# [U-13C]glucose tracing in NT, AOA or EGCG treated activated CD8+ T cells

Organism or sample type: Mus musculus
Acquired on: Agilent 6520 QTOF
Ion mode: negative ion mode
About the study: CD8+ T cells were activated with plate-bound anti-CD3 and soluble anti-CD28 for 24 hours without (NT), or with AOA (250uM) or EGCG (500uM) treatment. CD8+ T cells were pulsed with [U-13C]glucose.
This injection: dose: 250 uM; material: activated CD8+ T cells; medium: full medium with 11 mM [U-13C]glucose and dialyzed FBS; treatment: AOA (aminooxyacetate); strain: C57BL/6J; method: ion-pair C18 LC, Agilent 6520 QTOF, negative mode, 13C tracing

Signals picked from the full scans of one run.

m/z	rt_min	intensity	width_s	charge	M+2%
1133.126	6.13	1.3e3	8	-	-
827.358	6.13	3.8e3	9	2	-
1574.718	6.13	1.5e3	8	-	-
1314.100	6.13	1.4e3	9	-	-
1337.093	6.13	1.2e3	6	-	-
1302.769	6.14	3.9e3	9	-	-
1246.112	6.14	1.8e3	8	1	-
1155.462	6.14	1.6e3	7	-	-
1178.459	6.14	1.1e3	9	-	-
1540.724	6.14	2.4e3	9	-	-
690.880	6.14	1.6e3	10	-	-
376.903	6.14	1.4e3	9	-	-
1438.744	6.14	3.0e3	9	-	-
895.847	6.15	2.0e3	10	-	-
1110.138	6.15	1.4e3	9	-	-
998.831	6.15	1.3e3	10	-	-
1473.746	6.18	1.4e3	9	-	-
890.347	6.18	1.2e3	1	-	-
895.368	6.18	3.6e3	3	-	-
929.364	6.18	3.4e3	3	-	-
861.372	6.18	3.2e3	3	1	-
997.348	6.18	3.2e3	3	-	-
1065.336	6.18	2.7e3	3	-	-
1269.821	6.18	2.4e3	1	-	-
1099.838	6.18	1.4e3	1	-	-
1026.327	6.18	1.4e3	5	-	-
1303.804	6.18	1.3e3	3	-	-
1065.867	6.19	4.1e3	3	-	-
1201.840	6.19	2.9e3	3	-	-
1405.796	6.19	1.7e3	3	-	-
851.869	6.19	1.5e3	3	-	-
1167.834	6.19	1.4e3	3	-	-
1473.786	6.19	1.4e3	3	-	-
1133.852	6.19	3.3e3	3	-	-
1337.814	6.19	2.0e3	3	-	-
955.972	6.19	1.7e3	4	-	-
114.055	6.20	2.0e3	3	-	-
658.944	6.20	1.9e3	2	-	-
919.859	6.20	1.4e3	3	-	-
579.935	6.20	1.2e3	2	-	-
862.935	6.20	1.8e3	1	1	-
856.358	6.20	1.3e3	4	1	-
1033.988	6.21	3.6e3	5	-	-
250.029	6.21	3.3e3	2	1	-
715.904	6.21	1.6e3	2	-	-
783.888	6.21	1.6e3	2	-	-
647.921	6.21	1.5e3	2	-	-
1055.843	6.21	1.3e3	2	-	-
992.338	6.21	1.2e3	3	2	-
1066.910	6.21	1.4e3	1	-	-
987.852	6.21	1.3e3	2	-	-
958.342	6.21	1.3e3	3	1	-
890.354	6.21	1.4e3	3	1	-
1099.855	6.21	1.3e3	1	-	-
924.346	6.22	1.4e3	4	-	-
759.869	6.23	1.2e3	3	-	-
895.866	6.23	1.7e3	1	-	-
924.826	6.23	1.3e3	1	-	-
1201.305	6.24	2.6e3	2	-	-
1161.780	6.24	1.4e3	3	1	-
793.363	6.24	3.5e3	2	-	-
997.326	6.24	3.4e3	2	2	-
1371.271	6.24	2.1e3	2	1	-
1235.293	6.24	2.1e3	4	-	-
1337.262	6.24	2.1e3	3	2	-
1438.746	6.24	2.0e3	3	1	-
862.855	6.24	1.7e3	2	-	-
1439.248	6.24	1.7e3	3	-	-
1263.769	6.24	1.2e3	4	-	-
1336.763	6.25	4.5e3	3	1	-
861.351	6.25	4.5e3	2	2	-
1166.794	6.25	4.3e3	3	1	-
929.340	6.25	3.6e3	2	2	-
827.368	6.25	3.6e3	6	2	-
1065.317	6.25	3.1e3	2	2	-
1133.302	6.25	2.7e3	2	2	-
1370.759	6.25	2.6e3	3	1	-
1472.737	6.25	2.5e3	3	1	21
759.370	6.25	2.4e3	2	-	-
726.878	6.25	2.3e3	3	-	-
1303.274	6.25	2.1e3	2	1	-
1405.248	6.25	2.1e3	2	-	-
1540.725	6.25	1.9e3	3	-	-
1506.733	6.25	1.7e3	3	-	-
1155.463	6.25	1.4e3	2	-	-
1223.450	6.25	1.3e3	2	-	-
1178.122	6.25	1.2e3	2	-	-
1541.229	6.25	1.2e3	2	-	-
1234.782	6.25	3.9e3	3	-	-
1404.750	6.25	3.8e3	3	1	13
895.347	6.25	3.7e3	2	-	-
1201.287	6.25	2.6e3	2	1	-
1371.252	6.25	1.7e3	1	1	-
1473.244	6.25	1.3e3	3	2	-
1314.100	6.25	1.2e3	2	-	-
1302.771	6.25	3.5e3	3	1	-
1167.310	6.25	2.3e3	6	-	-
690.878	6.25	1.4e3	3	-	-
1291.778	6.25	1.2e3	2	-	-
1410.269	6.26	1.6e3	2	1	-
1138.819	6.26	1.6e3	2	-	-
1512.243	6.26	1.4e3	2	1	-
1444.760	6.26	1.1e3	3	-	-
1138.313	6.26	3.0e3	2	1	-
1172.305	6.26	2.7e3	2	1	-
658.893	6.26	2.3e3	3	-	-
1308.282	6.26	2.1e3	2	1	-
1376.272	6.26	1.9e3	2	1	-
968.344	6.27	4.3e3	2	1	-
1070.325	6.27	4.0e3	2	1	-
1104.317	6.27	3.5e3	2	1	-
1240.295	6.27	2.8e3	2	1	-
798.373	6.27	2.8e3	2	-	-
1274.287	6.27	2.7e3	2	1	-
1206.296	6.27	2.6e3	2	1	-
1342.276	6.27	2.1e3	2	1	-
968.843	6.27	2.0e3	2	2	-
900.857	6.27	2.0e3	2	2	-
934.851	6.27	1.8e3	2	-	-
1444.264	6.27	1.8e3	1	1	-
1002.836	6.27	1.8e3	2	2	-
1104.814	6.27	1.6e3	2	2	-
1138.809	6.27	1.5e3	2	-	-
1172.806	6.27	1.5e3	2	2	-
1478.252	6.27	1.5e3	2	-	-
1274.790	6.27	1.5e3	2	-	-
1240.792	6.27	1.3e3	2	1	-
1342.774	6.27	1.3e3	2	-	-
1376.770	6.27	1.3e3	2	1	-
764.380	6.27	1.2e3	2	-	-
1449.770	6.27	1.1e3	2	-	-
1002.337	6.27	4.4e3	2	1	-
832.367	6.27	4.2e3	2	1	-
1036.332	6.27	3.9e3	2	1	-
1347.785	6.27	2.8e3	2	1	19
1415.777	6.27	2.4e3	2	1	-
1483.758	6.27	2.0e3	2	1	-
1070.830	6.27	1.7e3	2	-	-
1036.833	6.27	1.7e3	2	2	-
1551.749	6.27	1.7e3	2	1	-
866.862	6.27	1.6e3	2	2	-
1313.792	6.27	1.6e3	2	-	-
1206.798	6.27	1.5e3	2	1	-
832.869	6.27	1.4e3	2	2	-
1381.781	6.27	1.3e3	1	2	-
1308.780	6.27	1.3e3	2	-	-
1279.796	6.27	3.9e3	2	1	-
1041.843	6.27	2.9e3	1	-	-
1109.827	6.27	2.3e3	1	1	-
1177.817	6.27	2.1e3	1	1	-
1245.806	6.27	1.4e3	1	-	-
1042.339	6.27	1.3e3	2	-	-
1008.346	6.27	1.3e3	2	-	-
1222.831	6.28	2.5e3	1	1	28
973.858	6.28	2.4e3	2	-	-
1290.818	6.28	2.2e3	1	1	21
905.865	6.28	2.1e3	1	-	-
1358.810	6.28	1.7e3	2	-	-
1426.793	6.28	1.7e3	1	1	-
1149.336	6.28	1.6e3	1	-	-
1047.353	6.28	1.5e3	1	1	-
1115.341	6.28	1.4e3	1	-	-
1183.324	6.28	1.4e3	1	-	-
1081.349	6.28	1.4e3	1	-	-
1076.336	6.28	1.4e3	2	2	-
940.360	6.28	1.2e3	2	-	-
1217.317	6.28	1.2e3	1	-	-
1387.290	6.28	1.2e3	1	-	-
1494.776	6.28	1.2e3	1	1	-
1018.868	6.28	4.6e3	2	1	20
1086.854	6.28	4.4e3	2	1	20
1154.841	6.28	2.9e3	2	1	21
1045.008	6.28	2.5e3	3	1	-
1013.355	6.28	1.6e3	1	-	-
945.367	6.28	1.6e3	1	-	-
979.361	6.28	1.5e3	1	-	-
1301.837	6.28	1.4e3	2	-	-
1029.886	6.29	2.7e3	2	1	-
1165.861	6.29	2.2e3	1	-	-
1233.851	6.29	1.7e3	2	1	34
757.936	6.29	4.5e3	1	-	-
689.949	6.29	4.0e3	1	-	-
961.898	6.29	3.6e3	1	-	-
972.917	6.29	2.0e3	1	-	-
836.949	6.29	2.0e3	1	-	-
1040.906	6.29	2.0e3	1	-	-
904.931	6.29	1.8e3	1	-	-
227.076	6.29	1.6e3	2	-	-
110.985	6.29	1.5e3	2	-	-
1176.882	6.29	1.5e3	1	-	-
1108.897	6.29	1.4e3	1	-	-
553.975	6.29	3.9e3	1	-	-
485.986	6.29	3.7e3	1	-	-
418.001	6.29	3.4e3	1	-	-
317.946	6.29	3.1e3	2	-	-
119.036	6.29	2.4e3	9	-	-
1097.873	6.29	2.1e3	2	1	-
768.961	6.29	1.6e3	1	-	-
565.000	6.29	1.4e3	1	-	-
312.107	6.29	1.2e3	1	-	-
632.986	6.29	1.2e3	1	-	-
186.087	6.30	3.4e3	2	-	-
453.915	6.30	2.4e3	2	-	-
311.953	6.31	3.6e3	1	-	-
605.884	6.31	2.5e3	1	-	-
379.940	6.31	1.8e3	2	-	-
1103.783	6.31	1.7e3	1	1	-
910.840	6.31	1.3e3	1	-	-
706.872	6.31	1.1e3	1	-	-
243.966	6.31	3.8e3	2	-	-
401.922	6.31	3.7e3	2	-	-
469.910	6.31	3.3e3	1	-	-
537.898	6.31	2.9e3	2	-	-
763.844	6.31	2.7e3	1	-	-
627.867	6.31	2.7e3	1	-	-
333.935	6.31	2.2e3	2	-	-
284.005	6.31	2.1e3	3	-	-
1035.789	6.31	2.0e3	1	-	-
187.999	6.31	1.9e3	2	-	-
899.814	6.31	1.8e3	1	-	-
967.803	6.31	1.8e3	1	-	-
831.830	6.31	1.7e3	1	-	-
684.832	6.31	4.0e3	2	-	-
956.782	6.31	2.3e3	1	-	-
120.012	6.31	1.9e3	3	-	-
679.834	6.31	1.5e3	2	-	-
753.813	6.31	1.4e3	1	-	-
747.823	6.31	1.2e3	1	-	-
216.017	6.32	4.4e3	3	-	-
752.820	6.32	3.5e3	2	-	-
826.773	6.32	2.9e3	2	-	-
820.804	6.32	2.6e3	2	-	-
888.795	6.32	2.6e3	2	-	-
769.794	6.32	1.4e3	1	-	-
582.849	6.32	1.3e3	4	-	-
312.885	6.32	1.3e3	4	-	-
821.793	6.32	1.2e3	1	-	-
758.786	6.32	3.9e3	3	-	-
306.096	6.32	2.1e3	2	-	-
619.829	6.32	1.6e3	2	-	-
577.828	6.32	1.5e3	2	-	-
585.835	6.32	1.4e3	2	-	-
653.823	6.32	1.3e3	2	-	-
810.759	6.33	3.3e3	4	-	-
300.933	6.33	3.1e3	3	-	-
894.761	6.33	2.2e3	2	-	-
551.841	6.33	1.5e3	3	-	-
514.864	6.33	1.1e3	2	-	-
516.837	6.33	1.1e3	2	-	-
900.727	6.33	2.3e3	3	-	-
764.753	6.33	2.1e3	4	-	-
480.869	6.33	1.9e3	4	-	-
543.842	6.33	1.6e3	2	-	-
154.971	6.33	1.5e3	7	-	-
884.711	6.34	3.2e3	5	-	-
832.740	6.34	2.6e3	3	-	-
136.982	6.34	2.4e3	7	-	-
952.698	6.34	1.7e3	5	1	-
546.817	6.34	1.6e3	5	-	-
693.789	6.34	1.4e3	3	-	-
742.771	6.34	4.3e3	6	1	-
622.811	6.34	2.4e3	3	-	-
580.808	6.34	1.6e3	5	-	-
244.897	6.34	1.4e3	6	-	-
583.796	6.34	1.3e3	5	-	-
748.737	6.34	3.6e3	5	-	-
906.694	6.34	1.6e3	5	-	-
628.776	6.34	1.4e3	3	-	-
588.816	6.34	1.2e3	3	-	-
300.072	6.35	1.7e3	4	-	-
100.030	6.35	1.2e3	5	-	-
136.051	6.36	3.4e3	4	-	-
298.066	6.36	3.1e3	3	-	-
230.078	6.36	2.7e3	4	-	-
379.145	6.36	2.5e3	2	-	-
154.061	6.36	2.4e3	4	-	-
110.045	6.36	2.0e3	4	-	-
186.939	6.36	1.9e3	7	-	-
288.885	6.36	1.8e3	2	-	-
117.037	6.36	1.2e3	3	-	-
86.986	6.36	2.1e3	7	-	-
90.019	6.36	1.3e3	3	-	-
301.074	6.36	1.2e3	2	-	-
89.042	6.36	2.7e3	3	-	-
224.014	6.37	1.5e3	1	-	-
156.027	6.37	2.8e3	2	-	-
890.678	6.37	2.8e3	5	-	-
868.694	6.37	2.6e3	5	-	-
617.789	6.37	1.5e3	3	-	-
746.776	6.37	1.1e3	2	-	-
442.872	6.38	3.1e3	5	-	-
1032.621	6.38	1.3e3	5	-	-
1026.645	6.38	1.1e3	3	-	-
874.663	6.38	2.7e3	5	-	-
590.788	6.38	1.5e3	3	-	-
615.823	6.38	1.2e3	4	-	-
646.758	6.38	2.0e3	3	-	-
575.787	6.38	1.9e3	3	-	-
654.769	6.38	1.4e3	5	-	-
504.813	6.38	1.3e3	4	-	-
725.738	6.38	1.2e3	3	-	-
651.785	6.38	1.2e3	6	-	-
948.627	6.39	2.4e3	4	-	-
146.946	6.39	1.3e3	8	-	-
806.682	6.39	2.6e3	4	-	-
567.779	6.39	2.3e3	3	-	-
754.706	6.39	2.0e3	6	-	-
533.786	6.39	2.0e3	3	-	-
683.735	6.39	1.8e3	3	-	-
638.752	6.39	1.8e3	3	-	-
440.829	6.39	1.6e3	3	-	-
688.759	6.39	1.5e3	5	-	-
601.773	6.39	1.4e3	2	-	-
717.730	6.39	1.4e3	2	-	-
714.743	6.39	1.4e3	1	-	-
726.751	6.39	1.3e3	2	-	-
584.811	6.39	1.3e3	3	-	-
530.796	6.39	1.2e3	4	-	-
664.736	6.40	2.9e3	5	-	-
612.763	6.40	2.9e3	5	-	-
462.813	6.40	2.4e3	2	-	-
541.791	6.40	2.1e3	3	-	-
593.767	6.40	2.1e3	3	-	-
578.780	6.40	2.0e3	3	-	-
649.744	6.40	1.9e3	4	-	-
686.718	6.40	1.2e3	5	-	-
780.702	6.40	1.2e3	3	-	-
214.933	6.40	3.8e3	7	-	-
582.771	6.40	3.0e3	4	-	-
451.824	6.40	2.5e3	3	-	-
852.679	6.40	2.3e3	6	-	-
496.807	6.40	1.9e3	2	-	-
720.721	6.40	1.8e3	4	-	-
604.756	6.40	1.7e3	3	-	-
735.703	6.40	1.6e3	1	-	-
380.851	6.40	4.2e3	5	-	-
288.887	6.40	2.4e3	7	-	-
568.795	6.40	2.0e3	4	-	-
713.724	6.40	2.0e3	4	-	-
590.781	6.40	1.4e3	3	-	-
571.782	6.41	2.9e3	3	-	-
964.631	6.41	2.4e3	5	-	-
451.820	6.41	2.4e3	3	-	-
844.676	6.41	1.8e3	4	-	-
975.623	6.41	1.6e3	4	-	-
915.647	6.41	1.4e3	3	-	-
724.711	6.41	1.3e3	2	-	-
926.637	6.41	4.1e3	5	-	-
631.761	6.41	3.1e3	3	-	-
511.800	6.41	3.0e3	3	-	-
686.792	6.41	1.7e3	3	-	-
855.667	6.41	1.1e3	3	-	-
691.740	6.42	3.0e3	4	-	-
238.911	6.42	2.9e3	6	-	-
702.732	6.42	2.9e3	3	-	-
833.683	6.42	2.1e3	3	-	-
953.642	6.42	1.7e3	3	-	-
675.806	6.42	1.7e3	5	-	-
664.817	6.42	1.7e3	2	-	-
735.781	6.42	1.5e3	3	-	-
986.623	6.42	1.1e3	5	-	-
582.848	6.42	1.1e3	2	-	-
904.654	6.42	4.4e3	4	-	-
560.789	6.42	4.0e3	4	-	-
379.146	6.42	3.4e3	2	-	-
489.819	6.42	3.2e3	4	-	-
942.649	6.42	2.9e3	5	-	-
1024.612	6.42	2.4e3	3	-	-
773.704	6.42	2.0e3	4	-	-
1144.573	6.42	1.9e3	2	-	-
1046.601	6.42	1.8e3	3	-	-
604.842	6.42	1.7e3	1	-	-
1035.605	6.42	1.5e3	3	-	-
877.709	6.42	1.2e3	2	-	-
822.691	6.42	3.1e3	6	-	-
751.719	6.42	3.0e3	3	-	-
811.698	6.42	2.5e3	3	-	-
593.846	6.42	1.8e3	2	-	-
615.832	6.42	1.7e3	2	-	-
757.765	6.42	1.4e3	3	-	-
1084.593	6.42	1.3e3	4	-	-
533.867	6.42	1.2e3	1	-	-
729.737	6.43	4.0e3	3	-	-
1002.633	6.43	3.0e3	2	-	-
871.679	6.43	2.7e3	2	-	-
931.658	6.43	2.4e3	2	-	-
1051.615	6.43	2.0e3	2	-	-
1122.586	6.43	1.9e3	2	-	-
893.661	6.43	1.8e3	3	-	-
900.674	6.43	1.8e3	1	-	-
340.858	6.43	1.7e3	7	-	-
1013.621	6.43	1.6e3	2	-	-
1073.597	6.43	1.5e3	2	-	-
893.347	6.43	1.3e3	2	-	-
378.146	6.43	1.2e3	2	-	-
1264.534	6.43	1.2e3	1	-	-
1089.930	6.43	1.2e3	1	-	-
980.649	6.43	4.0e3	2	-	-
789.717	6.43	3.4e3	2	-	-
898.683	6.43	3.3e3	2	-	-
